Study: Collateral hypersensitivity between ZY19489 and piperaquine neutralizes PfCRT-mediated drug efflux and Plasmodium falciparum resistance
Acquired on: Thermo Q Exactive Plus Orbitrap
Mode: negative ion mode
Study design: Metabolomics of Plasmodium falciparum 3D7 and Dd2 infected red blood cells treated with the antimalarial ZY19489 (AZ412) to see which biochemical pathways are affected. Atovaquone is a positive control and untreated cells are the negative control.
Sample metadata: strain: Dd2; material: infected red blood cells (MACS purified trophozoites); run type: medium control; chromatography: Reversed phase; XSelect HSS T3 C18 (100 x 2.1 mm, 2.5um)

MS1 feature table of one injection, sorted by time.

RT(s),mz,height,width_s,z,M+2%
913,249.112,2.6e5,8,-,-
913,264.131,2.4e5,8,1,26
913,326.203,1.8e5,5,1,69
913,239.090,1.6e5,10,-,-
913,317.120,1.2e5,6,-,-
913,357.049,1.2e5,7,-,-
913,287.129,1.1e5,7,-,-
913,192.067,1.1e5,6,-,-
913,333.192,1.0e5,8,-,-
913,392.266,7.4e4,7,-,-
913,195.079,7.4e4,6,-,-
913,207.101,7.2e4,8,-,-
914,388.271,5.4e5,7,1,-
914,246.120,2.2e5,9,-,-
914,139.077,1.6e5,14,-,-
914,248.116,1.2e5,8,-,-
914,315.182,1.0e5,6,-,-
915,167.071,2.0e5,9,-,-
915,386.256,1.7e5,8,1,-
915,262.115,1.1e5,11,-,-
915,113.097,8.7e4,9,-,-
916,224.129,2.6e5,10,1,-
916,263.112,2.3e5,9,-,-
916,146.061,2.1e5,5,-,-
916,144.046,1.2e5,5,-,-
916,260.100,1.1e5,7,-,-
916,226.072,7.6e4,7,-,-
916,261.096,2.6e5,7,-,-
916,260.106,1.3e5,7,-,-
916,401.339,1.1e5,44,1,-
917,384.240,1.5e5,7,1,-
917,316.213,7.8e4,13,-,-
918,219.088,2.1e5,4,-,-
918,294.170,1.2e5,10,-,-
918,264.137,6.8e5,20,1,35
918,242.140,2.5e5,25,1,-
918,258.135,2.0e5,11,1,-
918,157.091,8.0e4,8,-,-
919,274.166,6.4e5,20,1,-
919,214.145,2.1e5,22,-,-
919,284.223,1.2e5,15,-,-
919,180.103,9.8e4,33,-,-
919,279.148,7.9e4,15,-,-
919,143.108,4.5e5,8,1,-
919,186.077,4.1e5,10,1,-
919,170.119,4.0e5,50,-,-
919,198.114,3.9e5,30,1,-
919,345.276,2.4e5,9,1,-
919,203.093,1.6e5,15,-,-
919,272.117,1.4e5,6,-,-
919,242.213,9.8e4,15,-,-
919,274.130,8.2e4,12,-,-
920,169.062,1.1e5,8,-,-
922,305.024,2.8e5,5,1,-
922,234.090,1.6e5,28,-,-
922,231.088,3.9e5,7,1,-
922,303.193,1.5e5,13,1,-
923,212.093,1.3e5,13,-,-
923,204.124,8.3e4,15,-,-
923,214.109,6.9e4,16,-,-
924,197.082,1.5e5,11,-,-
924,191.090,1.3e5,7,-,-
924,227.090,1.2e5,7,-,-
924,374.255,9.9e4,8,-,-
924,174.988,9.7e4,5,-,-
925,251.112,2.5e5,8,-,-
925,259.097,9.5e4,7,1,-
925,228.161,2.9e5,85,-,-
925,189.094,1.9e5,7,-,-
925,250.115,1.1e5,9,-,-
925,230.140,9.4e4,13,-,-
925,152.072,9.4e4,10,-,-
925,235.097,7.6e4,7,-,-
926,188.035,1.7e5,5,-,-
926,226.070,1.6e5,7,-,-
926,166.087,1.5e5,10,-,-
926,219.088,1.4e5,5,-,-
926,258.208,7.3e4,10,-,-
927,186.114,4.5e5,8,1,-
927,191.093,2.6e5,11,-,-
927,215.093,1.9e5,7,-,-
927,181.124,1.4e5,7,-,-
927,328.955,1.4e5,5,-,-
927,116.072,1.3e5,8,-,-
927,342.013,8.6e4,7,-,-
927,152.019,2.6e5,43,-,-
927,226.117,2.6e5,6,-,-
927,199.052,1.1e5,5,-,-
927,278.117,8.1e4,18,-,-
930,153.016,3.4e5,43,-,-
930,261.135,1.1e5,6,-,-
930,184.134,8.9e4,12,-,-
930,328.250,7.4e4,12,-,-
937,272.024,2.3e5,5,1,5
937,394.105,9.6e4,6,1,-
938,521.984,1.2e5,8,1,-
939,300.219,9.9e4,9,1,-
940,263.998,1.1e5,5,1,5
940,305.024,9.6e4,6,1,-
941,262.122,8.8e4,9,1,31
941,272.151,6.7e4,4,1,-
943,303.193,2.8e5,11,1,-
943,286.167,2.5e5,15,1,-
945,264.952,1.5e5,6,-,-
947,306.193,6.9e4,14,1,-
948,282.148,6.2e5,11,1,32
948,527.971,7.0e4,8,1,-
951,357.277,9.7e4,12,1,-
956,300.255,1.9e5,22,1,-
956,411.396,9.9e4,12,1,-
956,293.140,7.8e4,8,1,-
961,271.955,2.3e5,5,1,9
962,392.264,2.1e5,7,1,3
962,391.268,9.3e4,7,1,34
962,277.018,6.2e5,5,1,4
962,415.355,2.3e5,18,1,4
962,347.024,9.6e4,6,1,-
962,266.104,6.9e4,6,1,-
963,391.311,7.8e4,16,1,-
964,347.256,1.1e5,10,1,-
965,343.261,7.8e4,16,1,-
965,255.960,7.3e4,6,-,-
966,361.272,4.0e5,10,1,2
966,337.227,1.7e5,10,1,33
968,256.229,2.9e5,9,1,-
969,516.766,2.4e5,35,-,-
969,576.787,1.5e5,34,-,-
976,888.846,1.3e5,22,-,-
976,832.784,9.4e4,20,-,-
977,272.115,2.5e5,7,1,-
980,260.187,9.4e4,21,1,-
981,266.058,8.3e4,7,1,-
981,340.261,7.0e4,9,1,16
983,375.279,9.8e4,12,1,33
983,399.324,2.5e5,13,1,-
983,270.208,2.2e5,9,1,-
983,356.209,1.5e5,10,1,-
983,385.308,1.4e5,11,1,-
983,256.120,8.2e4,32,1,-
984,262.039,3.7e5,13,-,-
984,263.035,2.6e5,17,-,-
984,261.042,2.3e5,21,-,-
984,270.135,1.4e5,9,1,-
984,904.841,1.3e5,21,1,-
984,300.219,1.1e5,11,1,-
984,260.046,7.9e4,20,-,-
985,254.213,1.5e5,8,-,-
985,268.229,1.2e5,9,-,-
987,859.164,1.0e5,11,1,-
987,302.198,2.2e5,10,1,-
988,298.239,1.2e5,11,1,6
989,260.151,8.0e4,25,-,-
991,397.308,1.6e5,9,1,-
991,316.141,1.2e5,10,1,-
991,284.224,1.2e5,13,1,-
993,273.182,8.5e4,9,1,-
994,415.319,1.1e5,12,1,-
994,250.182,9.5e4,8,1,-
994,532.108,9.1e4,6,1,-
994,391.274,7.4e4,8,1,40
996,285.255,8.6e4,16,1,-
996,358.224,1.1e5,16,1,-
998,432.261,7.0e4,7,1,-
998,273.114,5.2e5,8,1,15
998,272.117,3.8e5,8,1,15
998,327.199,2.0e5,5,1,-
998,264.131,1.9e5,10,-,-
998,388.271,1.6e5,10,1,-
998,317.121,1.0e5,9,-,-
998,316.124,9.5e4,9,-,-
998,271.121,9.3e4,8,-,-
998,287.129,8.6e4,10,1,-
998,333.193,6.9e4,9,1,-
1000,265.128,3.8e5,10,1,-
1000,345.817,1.4e5,15,2,-
1001,346.814,6.0e5,15,-,-
1001,879.852,3.5e5,14,1,-
1001,694.636,3.5e5,14,-,-
1001,895.846,2.9e5,11,1,11
1001,447.419,1.4e5,14,1,-
1001,911.878,1.1e5,13,1,-
1001,517.423,9.0e4,9,1,-
1001,877.856,8.0e4,15,-,-
1001,927.872,6.9e4,11,1,-
1001,446.350,6.9e4,7,1,-
1002,296.187,2.4e5,9,1,-
1002,347.315,8.9e4,15,-,-
1002,692.641,7.8e4,15,1,-
1003,823.789,3.0e5,14,-,-
1004,261.135,1.3e5,7,1,-
1004,392.265,1.3e5,11,-,-
1005,406.282,6.6e5,10,1,3
1005,256.156,1.7e5,9,1,-
1007,282.148,5.8e5,9,1,32
1007,360.182,1.7e5,9,1,-
1007,359.186,1.2e5,9,1,17
1007,300.219,9.6e4,10,1,-
1007,272.168,8.4e4,11,-,-
1010,300.182,8.1e4,12,1,-
1011,287.198,3.6e5,14,1,-
